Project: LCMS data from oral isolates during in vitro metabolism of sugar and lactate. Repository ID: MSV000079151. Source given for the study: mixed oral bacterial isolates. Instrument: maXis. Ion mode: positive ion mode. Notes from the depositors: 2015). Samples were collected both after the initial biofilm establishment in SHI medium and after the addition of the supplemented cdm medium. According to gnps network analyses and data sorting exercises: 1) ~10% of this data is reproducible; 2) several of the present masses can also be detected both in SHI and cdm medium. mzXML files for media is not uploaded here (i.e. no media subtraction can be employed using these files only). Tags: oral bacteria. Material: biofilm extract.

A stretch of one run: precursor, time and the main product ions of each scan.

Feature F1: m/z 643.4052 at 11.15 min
203.0585 7
241.1262 6
265.1622 6
329.2453 10
337.1084 11
341.1777 100
342.1843 45
343.1864 6
345.1756 7
347.1966 7
359.1909 8
359.2767 6
390.3126 6
424.3050 6
457.3597 7
640.3425 7
641.4122 9
641.6552 6

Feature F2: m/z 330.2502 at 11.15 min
141.0913 20
185.1325 22
191.0718 23
199.1402 20
207.8710 19
213.1579 18
234.1987 16
248.1610 19
250.0614 17
255.1698 20
269.2254 16
273.2559 27
275.2773 18
287.3129 17
318.1664 19
328.2299 100
328.2595 27
330.2487 87

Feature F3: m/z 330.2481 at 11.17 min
119.0862 47
142.0646 49
157.0101 45
202.1776 34
242.1968 42
254.7473 31
255.0651 38
257.0714 41
271.0311 38
271.2408 39
273.2603 32
279.2341 52
311.1276 30
317.1770 31
327.2365 39
328.2328 46
328.2849 36
330.2483 100

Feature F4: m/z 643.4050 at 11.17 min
120.9787 44
251.0886 41
263.0924 44
329.2434 78
337.1085 53
341.1748 100
342.1708 43
348.2015 56
359.1864 48
359.2241 44
360.2244 44
367.1661 48
413.2684 44
420.2157 55
503.3913 46
522.2743 43
575.7255 46
641.4261 46

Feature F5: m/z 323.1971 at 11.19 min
99.0820 7
123.0781 6
149.1265 6
164.0191 7
165.1629 5
169.9674 5
192.9249 5
233.0731 5
247.2338 5
256.8989 5
259.1174 6
267.2175 8
271.1816 5
301.2134 6
317.1677 5
320.1646 5
321.1879 5
323.1969 100

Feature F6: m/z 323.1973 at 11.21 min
129.0686 10
139.0068 7
158.9233 8
189.1562 10
219.1705 10
228.1467 8
232.1016 8
285.2249 10
287.2350 8
289.1134 8
304.2221 7
307.2671 10
315.1664 10
317.1734 7
320.9695 10
321.1717 7
321.2392 20
323.1950 100

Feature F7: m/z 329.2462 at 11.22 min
121.0332 7
149.1312 7
203.8986 7
205.1994 6
230.1984 7
249.1901 6
268.2169 7
270.2350 9
277.1093 6
286.3155 7
296.7191 7
299.1890 7
319.0790 8
321.7151 7
327.1819 6
327.2262 71
327.3763 6
329.2441 100

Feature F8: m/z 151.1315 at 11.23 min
107.0716 3
120.0800 10
122.0946 2
133.0877 3
134.0956 35
135.1042 100
136.1066 17
151.1303 29

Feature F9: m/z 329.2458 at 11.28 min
145.0620 7
146.0728 7
151.1114 9
153.0527 7
170.0973 7
232.0807 8
239.1464 7
245.9090 8
265.1299 7
271.2047 10
271.2473 10
284.1273 7
286.2514 7
286.3066 10
287.3096 7
308.1997 7
327.2266 16
329.2437 100

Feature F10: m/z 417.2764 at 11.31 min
124.9999 10
181.0502 13
184.8917 12
223.0624 9
252.1492 12
261.1590 11
313.2091 10
315.7289 11
344.7414 13
349.1713 12
355.1543 13
358.2364 10
377.0822 10
398.3271 13
399.2373 12
405.8455 12
415.2572 13
417.2772 100

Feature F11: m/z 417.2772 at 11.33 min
119.0817 5
145.0978 4
147.1185 5
172.9669 7
184.0750 6
222.9256 4
258.1285 7
283.1685 5
305.2265 5
309.2276 5
326.2182 5
334.7637 5
341.2031 6
357.3140 5
373.1658 5
401.3275 5
415.2970 5
417.2745 100

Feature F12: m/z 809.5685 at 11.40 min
166.0593 10
184.0729 100
185.0759 10
264.2688 11
360.1560 9
363.8479 8
417.2774 13
482.8986 9
503.2925 9
548.7764 10
605.5650 10
648.6230 9
705.8977 9
747.9012 9
795.6985 9
806.5414 9
806.6290 11
807.5630 10

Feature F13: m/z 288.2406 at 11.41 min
123.1126 44
129.0732 37
135.0859 48
139.1172 41
142.0811 53
157.0961 37
161.1334 39
176.9788 40
177.1245 37
186.1031 41
228.1859 44
231.1855 37
238.9431 38
252.1332 40
269.2296 97
280.0292 41
286.3100 100
288.2410 65

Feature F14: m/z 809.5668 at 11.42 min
126.0031 10
146.9794 26
153.0921 11
184.0728 100
220.9332 8
417.2726 13
437.3123 9
451.3317 11
469.3286 9
480.3567 9
575.5579 9
627.5099 12
629.7104 10
630.8295 9
648.1772 9
807.6030 15
807.7634 12
809.5569 33

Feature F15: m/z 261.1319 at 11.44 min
150.1733 5
161.0505 4
168.0811 5
190.1101 5
196.9678 3
200.9681 5
203.1407 4
206.1957 5
209.1324 8
217.1454 6
220.9391 6
224.1008 6
243.1732 4
248.1358 8
250.1494 5
259.2033 12
259.2776 4
261.1321 100

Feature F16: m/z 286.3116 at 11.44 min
97.0716 25
121.1056 28
130.0813 24
149.0997 25
161.0985 21
163.1509 22
165.0631 22
171.0823 30
201.1628 20
207.1140 22
229.1942 21
244.2606 22
264.1520 21
265.9080 21
268.2237 22
269.2222 36
271.2389 33
286.3078 100

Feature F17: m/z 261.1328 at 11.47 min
106.0404 76
125.0020 93
163.1104 77
168.9777 59
190.9204 49
194.9369 83
203.1407 55
220.0289 58
220.9332 100
221.1285 97
259.1590 61
259.2007 61
259.2808 89

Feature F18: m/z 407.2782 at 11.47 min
124.9972 7
135.0049 7
136.9318 8
147.1137 8
157.0124 7
183.0829 7
184.0711 18
185.0760 8
189.1646 8
209.9362 8
235.0002 7
264.2693 19
285.9314 8
296.0717 7
327.2289 9
338.2757 7
385.2842 7
407.2758 100

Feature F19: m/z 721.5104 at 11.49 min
120.9677 12
135.0027 12
158.9661 13
184.0724 46
185.0730 12
186.0788 12
193.1931 11
365.2273 11
405.2682 11
411.7685 12
417.2786 18
425.7780 10
667.9393 12
681.5351 11
694.1663 12
717.5707 14
719.3657 10
721.5068 100

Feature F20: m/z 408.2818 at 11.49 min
147.1186 23
149.1362 25
182.0828 42
183.0830 24
184.0746 78
189.1674 30
198.1035 23
207.2172 31
264.2679 60
265.0683 27
267.2762 29
349.2344 25
349.2790 32
361.2258 29
370.2727 31
385.2765 49
398.3350 45
408.2797 100

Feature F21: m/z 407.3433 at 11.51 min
124.9999 3
166.0696 4
182.0833 7
184.0749 21
240.1322 4
244.0835 5
264.2702 6
265.2757 6
295.1503 4
322.1441 3
327.2327 4
328.2235 3
329.2422 5
355.2818 4
368.3910 3
385.7690 3
405.2764 5
407.3419 100

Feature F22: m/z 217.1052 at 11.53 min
100.9329 8
105.0672 9
127.0396 7
128.9647 4
131.0068 7
155.0808 6
165.9927 8
169.0735 7
171.0277 7
174.9935 8
176.9683 6
184.0942 8
187.0356 6
195.0704 5
208.2298 9
215.1135 7
215.2172 7
217.1050 100

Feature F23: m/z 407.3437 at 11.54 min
126.0032 5
182.0799 10
184.0732 20
185.0730 7
185.0974 4
195.0843 4
203.1067 4
209.1066 5
217.1954 4
224.1694 4
264.2677 6
265.2664 4
327.2255 6
337.2042 4
398.8459 4
400.8413 4
405.2683 4
407.3415 100

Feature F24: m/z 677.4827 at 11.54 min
122.1064 7
217.1072 6
218.9528 6
243.2136 7
293.1785 6
322.9304 6
337.1823 6
374.3014 8
399.3485 7
406.2946 9
419.2980 7
455.9818 7
535.5109 8
537.5430 6
557.1583 6
588.5118 6
675.3851 10
677.4786 100

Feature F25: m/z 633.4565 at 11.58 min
133.0857 12
135.0004 9
173.0795 9
215.1471 12
307.2500 10
327.2277 24
328.2307 16
378.7612 9
390.3755 9
490.2829 10
557.1696 9
567.9394 9
613.4709 9
616.1730 11
619.1651 15
630.1501 11
631.4533 11
633.4523 100

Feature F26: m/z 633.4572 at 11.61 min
131.0683 12
137.1314 9
175.1304 11
288.9208 10
295.1548 10
327.2244 14
330.2507 10
338.2025 12
359.2087 10
429.3746 11
499.1445 11
573.2397 13
599.8195 14
616.1672 9
618.1674 12
631.3895 14
631.4513 15
633.4503 100

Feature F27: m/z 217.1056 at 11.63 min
91.0560 6
104.9367 6
129.0348 8
130.0632 6
134.0632 5
144.0880 8
145.0499 10
172.0860 4
178.9621 8
183.0722 7
184.0672 7
185.9566 8
193.1406 8
205.1397 8
217.1041 100

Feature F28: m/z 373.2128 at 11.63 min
95.0839 5
100.1128 5
107.0862 6
124.9999 5
132.0911 5
159.0765 5
161.1310 5
168.9570 6
186.9676 5
252.9334 5
276.1827 5
308.2100 5
311.1870 5
313.1737 5
318.9941 6
330.2440 7
331.7047 5
373.2102 100

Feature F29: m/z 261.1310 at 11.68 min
115.0253 8
134.0747 4
137.1315 9
147.1186 6
189.1647 7
200.1086 9
207.0827 9
222.1805 4
259.2054 33
259.2393 9
259.2809 6
261.1313 100

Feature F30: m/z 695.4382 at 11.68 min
135.1143 10
160.1149 10
165.1221 12
287.1376 12
343.1875 12
343.2280 12
351.2183 18
367.1940 100
368.1983 11
389.2007 11
441.2709 12
459.1492 10
467.2831 11
544.2684 13
631.3698 11
669.1127 11
693.4588 10
695.4375 11
